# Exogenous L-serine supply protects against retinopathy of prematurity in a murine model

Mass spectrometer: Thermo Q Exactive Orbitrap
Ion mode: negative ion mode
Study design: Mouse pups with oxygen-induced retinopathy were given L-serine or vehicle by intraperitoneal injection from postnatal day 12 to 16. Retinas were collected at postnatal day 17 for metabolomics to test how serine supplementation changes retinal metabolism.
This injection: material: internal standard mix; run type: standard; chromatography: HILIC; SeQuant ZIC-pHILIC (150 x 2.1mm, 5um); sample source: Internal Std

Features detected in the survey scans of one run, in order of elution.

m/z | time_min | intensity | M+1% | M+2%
78.3649 | 10.62 | 6.6e3 | - | -
157.9878 | 10.62 | 6.4e3 | - | -
300.9033 | 10.64 | 8.5e3 | - | -
210.9127 | 10.67 | 2.2e4 | - | -
136.9352 | 10.67 | 1.8e4 | - | -
257.9597 | 10.67 | 6.9e3 | - | -
94.9961 | 10.69 | 3.8e4 | - | -
172.9979 | 10.69 | 2.1e4 | - | -
177.0391 | 10.69 | 1.3e4 | - | -
76.9809 | 10.69 | 1.1e4 | - | -
187.0610 | 10.69 | 8.1e3 | - | -
156.0081 | 10.72 | 7.8e3 | - | -
161.0441 | 10.74 | 3.9e4 | - | -
221.0296 | 10.74 | 3.3e4 | - | -
167.9820 | 10.74 | 1.8e4 | - | -
182.9956 | 10.74 | 1.2e4 | - | -
148.9718 | 10.74 | 1.1e4 | - | -
160.0612 | 10.74 | 1.0e4 | - | -
94.9628 | 10.76 | 3.5e4 | - | -
228.9144 | 10.76 | 9.1e3 | - | -
204.0509 | 10.76 | 7.0e3 | - | -
197.9926 | 10.78 | 2.9e4 | - | -
263.1280 | 10.78 | 2.7e4 | - | -
129.0180 | 10.78 | 2.2e4 | - | -
168.9794 | 10.78 | 1.1e4 | - | -
266.0258 | 10.78 | 9.2e3 | - | -
175.0419 | 10.78 | 7.6e3 | - | -
337.9982 | 10.78 | 7.4e3 | - | -
294.0343 | 10.80 | 2.2e4 | - | -
198.8638 | 10.80 | 2.0e4 | - | -
119.0651 | 10.80 | 8.7e3 | - | -
94.9957 | 10.83 | 3.3e4 | - | -
198.9899 | 10.83 | 1.8e4 | - | -
111.9698 | 10.83 | 1.8e4 | - | -
101.0232 | 10.83 | 9.9e3 | - | -
84.4585 | 10.83 | 7.0e3 | - | -
205.0705 | 10.85 | 2.8e4 | - | -
191.0185 | 10.85 | 2.2e4 | - | -
145.0129 | 10.85 | 1.6e4 | - | -
323.1678 | 10.85 | 6.5e3 | - | -
